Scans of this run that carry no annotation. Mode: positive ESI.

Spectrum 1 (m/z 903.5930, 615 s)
strong (>30%): 575.266 576.268 606.284 661.302 885.552 886.558 887.563
medium (5-30%): 515.248 520.246 521.249 577.271 591.261 592.265 593.275 607.285 625.265 626.267 662.305 869.558 870.560 871.551 888.565

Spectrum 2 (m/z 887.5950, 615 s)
strong (>30%): 591.260 592.265 609.270 869.555 870.558
medium (5-30%): 575.265 593.267 608.260 610.275 804.550 871.569
weak (<5%): 607.254 611.276 802.525 803.546 805.549

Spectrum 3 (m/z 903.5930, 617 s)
strong (>30%): 575.265 576.268 606.282 607.284 661.301 885.552 886.559 887.558
medium (5-30%): 515.243 520.246 521.251 577.269 591.260 592.263 593.271 625.264 626.267 662.304 869.555 870.561 871.551 888.564

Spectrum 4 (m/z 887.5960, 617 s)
strong (>30%): 591.260 592.263 609.271 869.556 870.562
medium (5-30%): 575.265 593.270 608.258 610.274 611.274 804.550 871.567
weak (<5%): 576.266 607.255 802.536 803.543 805.566

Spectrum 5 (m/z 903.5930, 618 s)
strong (>30%): 575.265 576.268 606.285 607.286 661.302 885.551 886.559 887.559
medium (5-30%): 515.244 520.246 521.250 577.273 591.260 592.260 593.272 608.283 625.266 626.269 662.304 869.558 870.558 871.547 888.563

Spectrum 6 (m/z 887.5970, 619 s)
strong (>30%): 591.260 592.264 609.270 869.558 870.561
medium (5-30%): 575.266 593.266 608.262 610.275 611.280 803.550 804.550 871.563
weak (<5%): 802.535 805.554

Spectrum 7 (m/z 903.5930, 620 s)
strong (>30%): 575.266 576.268 606.283 661.302 886.557
medium (5-30%): 515.244 520.247 521.252 577.272 591.261 592.264 593.269 607.286 608.285 625.264 626.265 662.306 869.556 870.561 871.545 885.553 887.561 888.565

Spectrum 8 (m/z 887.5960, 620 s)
strong (>30%): 591.260 592.262 609.269 869.556 870.558
medium (5-30%): 575.267 593.268 608.262 610.274 611.276 803.562 804.555 871.564
weak (<5%): 576.270 607.252 802.538 805.557

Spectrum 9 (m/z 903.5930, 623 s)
strong (>30%): 575.265 576.269 606.283 661.302 886.557
medium (5-30%): 515.243 520.247 521.252 577.271 591.260 592.265 593.274 607.285 625.266 626.269 660.294 662.305 869.556 870.560 871.544 885.552 887.562 888.561

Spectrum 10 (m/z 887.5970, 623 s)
strong (>30%): 591.261 592.262 609.269 869.557 870.559
medium (5-30%): 575.266 593.266 608.259 610.276 804.554 871.561
weak (<5%): 576.267 611.269 802.536 803.562

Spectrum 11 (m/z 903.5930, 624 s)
strong (>30%): 575.265 576.268 606.283 661.301 886.558
medium (5-30%): 515.244 520.245 521.248 577.272 591.259 592.265 593.270 607.284 625.265 626.268 662.305 663.307 869.558 870.556 871.547 885.551 887.562 888.564

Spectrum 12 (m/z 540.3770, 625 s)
strong (>30%): 145.164 232.296 371.163 503.461

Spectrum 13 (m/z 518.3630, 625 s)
strong (>30%): 518.342 518.844
weak (<5%): 517.340 517.370 517.441 518.409 518.453

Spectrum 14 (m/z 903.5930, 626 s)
strong (>30%): 575.265 576.268 606.283 661.302 662.304 886.557
medium (5-30%): 515.245 520.247 521.250 577.270 591.261 592.264 593.272 607.284 625.264 626.265 660.296 663.306 869.558 870.558 871.546 885.550 887.562 888.562

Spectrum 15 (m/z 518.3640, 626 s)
strong (>30%): 518.343 518.844
weak (<5%): 517.371 517.442 518.407 518.459

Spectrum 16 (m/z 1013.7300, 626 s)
strong (>30%): 927.652

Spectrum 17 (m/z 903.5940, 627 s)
strong (>30%): 575.265 576.269 606.282 661.300 662.305 886.556
medium (5-30%): 515.245 520.246 521.250 548.276 577.273 591.260 592.262 593.268 607.286 625.262 626.267 660.291 663.307 869.558 870.558 871.569 885.551 887.559 888.562

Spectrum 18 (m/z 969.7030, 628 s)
strong (>30%): 969.668
weak (<5%): 969.558 969.763

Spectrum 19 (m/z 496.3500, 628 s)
strong (>30%): 371.162

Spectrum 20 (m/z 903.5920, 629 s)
strong (>30%): 575.265 576.269 606.284 661.301 662.304 886.558
medium (5-30%): 133.087 515.243 520.247 577.270 591.260 592.264 593.276 607.287 625.266 626.269 660.294 663.307 869.557 870.560 871.532 885.552 887.559 888.563

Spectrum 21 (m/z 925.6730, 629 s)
strong (>30%): 925.642
weak (<5%): 925.542 925.734

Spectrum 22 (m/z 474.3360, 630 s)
strong (>30%): 363.171 419.236

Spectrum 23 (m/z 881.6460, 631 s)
strong (>30%): 881.616
weak (<5%): 880.618 881.520 881.707

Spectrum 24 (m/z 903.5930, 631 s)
strong (>30%): 575.265 576.268 606.282 661.301 662.304 886.556
medium (5-30%): 515.244 520.247 577.269 591.259 592.262 593.273 607.283 625.263 626.270 660.293 663.306 869.556 870.560 871.549 872.549 885.549 887.559 888.561

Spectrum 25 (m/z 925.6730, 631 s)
strong (>30%): 683.282 839.595 840.595

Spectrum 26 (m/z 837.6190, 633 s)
strong (>30%): 613.478

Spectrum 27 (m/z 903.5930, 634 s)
strong (>30%): 575.265 576.268 661.302 662.304 886.557
medium (5-30%): 515.244 520.246 577.271 591.258 592.261 593.260 606.282 607.285 625.265 626.270 660.293 663.307 869.557 870.559 871.545 872.550 885.552 887.560
weak (<5%): 594.277 888.566

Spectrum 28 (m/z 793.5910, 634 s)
strong (>30%): 793.564
weak (<5%): 793.478 793.649

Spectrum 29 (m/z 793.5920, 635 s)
strong (>30%): 793.564
weak (<5%): 793.482 793.648

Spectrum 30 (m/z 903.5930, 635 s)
strong (>30%): 575.265 576.269 661.301 662.305
medium (5-30%): 515.243 520.248 577.272 591.260 592.265 593.274 606.283 607.286 625.265 626.270 660.296 663.307 869.556 870.558 871.548 885.549 886.558 887.558 888.560
weak (<5%): 516.245 581.275 872.544

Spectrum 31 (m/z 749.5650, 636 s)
strong (>30%): 749.538
weak (<5%): 749.460 749.619

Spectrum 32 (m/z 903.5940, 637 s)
strong (>30%): 575.265 576.270 661.302 662.304
medium (5-30%): 515.245 520.247 577.271 591.261 592.263 593.271 606.283 607.286 625.266 626.270 660.295 663.307 869.556 870.555 871.546 885.552 886.558 887.561
weak (<5%): 516.246 548.277 581.275 594.278 872.548 888.566

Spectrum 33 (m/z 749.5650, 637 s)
strong (>30%): 749.538
weak (<5%): 748.579 749.449 749.619

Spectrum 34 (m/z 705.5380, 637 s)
strong (>30%): 705.512
weak (<5%): 705.438 705.592

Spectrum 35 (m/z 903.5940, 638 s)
strong (>30%): 575.264 576.269 661.301 662.305
medium (5-30%): 515.243 520.245 577.271 591.259 592.263 593.272 606.282 607.282 625.266 626.265 660.294 663.307 869.556 870.555 871.545 885.550 886.554 887.559
weak (<5%): 548.276 581.273 593.235 872.542 888.560

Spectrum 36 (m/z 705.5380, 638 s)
strong (>30%): 663.453

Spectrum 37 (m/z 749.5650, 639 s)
strong (>30%): 577.515 669.462

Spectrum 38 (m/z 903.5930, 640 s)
strong (>30%): 575.265 576.269 661.301 662.304
medium (5-30%): 515.244 577.272 591.261 592.265 593.272 606.285 625.265 626.268 660.296 663.309 869.556 870.561 871.544 885.552 886.558 887.559
weak (<5%): 516.247 520.247 548.274 581.275 594.278 607.286 872.535 888.564

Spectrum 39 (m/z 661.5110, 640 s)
strong (>30%): 551.329 607.389 608.395
medium (5-30%): 495.266 552.332

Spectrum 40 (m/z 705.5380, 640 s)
strong (>30%): 551.327 607.392 608.393 663.454

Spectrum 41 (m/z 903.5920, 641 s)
strong (>30%): 575.266 576.268 661.302 662.305
medium (5-30%): 515.245 577.272 591.261 592.264 593.274 606.283 625.265 626.268 660.294 663.307 869.557 870.560 871.548 885.551 886.557 887.560
weak (<5%): 516.247 520.246 581.273 607.280 872.540

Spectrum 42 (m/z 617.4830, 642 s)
strong (>30%): 617.460
weak (<5%): 616.558 617.389 617.536

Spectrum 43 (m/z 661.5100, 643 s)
strong (>30%): 551.328 607.393 608.394
medium (5-30%): 495.265 496.268 552.332 575.265 576.270 609.399

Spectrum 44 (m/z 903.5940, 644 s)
strong (>30%): 575.266 576.269 661.302 662.305
medium (5-30%): 515.245 577.272 591.260 592.263 593.275 625.264 626.267 660.295 663.307 869.557 870.559 871.547 885.552 886.557 887.560
weak (<5%): 516.248 520.244 581.276 593.239 872.540

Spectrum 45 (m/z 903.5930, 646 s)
strong (>30%): 575.266 576.269 661.302 662.305
medium (5-30%): 515.244 577.272 591.260 592.265 593.277 625.264 626.269 660.294 663.306 869.556 870.558 871.545 885.551 886.555 887.560
weak (<5%): 581.276 593.240 872.546

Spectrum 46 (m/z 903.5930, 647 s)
strong (>30%): 575.266 576.269 661.302 662.305
medium (5-30%): 515.243 577.272 591.260 592.263 593.269 625.267 626.268 660.294 663.309 869.556 870.560 871.545 885.551 886.557 887.560
weak (<5%): 516.250 548.276 581.275 872.542

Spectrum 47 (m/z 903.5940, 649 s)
strong (>30%): 575.267 576.269 661.302 662.305
medium (5-30%): 515.245 577.273 591.261 592.264 593.266 625.265 626.267 660.295 663.309 869.557 870.558 871.549 885.553 886.559 887.561
weak (<5%): 516.248 548.276 581.276 594.275 872.546

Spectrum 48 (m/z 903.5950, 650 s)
strong (>30%): 575.266 576.269 661.303 662.306
medium (5-30%): 515.245 577.272 591.261 592.264 593.272 625.266 626.269 660.294 663.308 869.559 870.560 871.549 885.553 886.557 887.564
weak (<5%): 516.248 581.277 872.544

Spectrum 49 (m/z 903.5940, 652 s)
strong (>30%): 575.266 576.269 661.303 662.305
medium (5-30%): 515.244 577.271 591.261 593.274 625.266 660.295 663.308 869.556 870.559 871.549 885.552 886.556 887.560
weak (<5%): 516.248 592.263 626.271 872.543

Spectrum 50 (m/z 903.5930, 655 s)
strong (>30%): 575.267 576.269 661.303 662.305
medium (5-30%): 515.245 577.272 591.261 593.271 625.265 626.267 660.295 663.310 869.558 870.559 871.550 885.554 886.559 887.560
weak (<5%): 548.278 581.276 592.264 872.549

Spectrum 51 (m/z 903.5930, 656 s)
strong (>30%): 575.266 576.269 661.302 662.306
medium (5-30%): 515.244 577.272 591.261 593.274 625.266 626.268 660.295 663.307 869.556 870.558 871.551 885.551 886.557 887.561
weak (<5%): 592.264 872.539

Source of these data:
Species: Camellia sinensis
Material: green tea
Study: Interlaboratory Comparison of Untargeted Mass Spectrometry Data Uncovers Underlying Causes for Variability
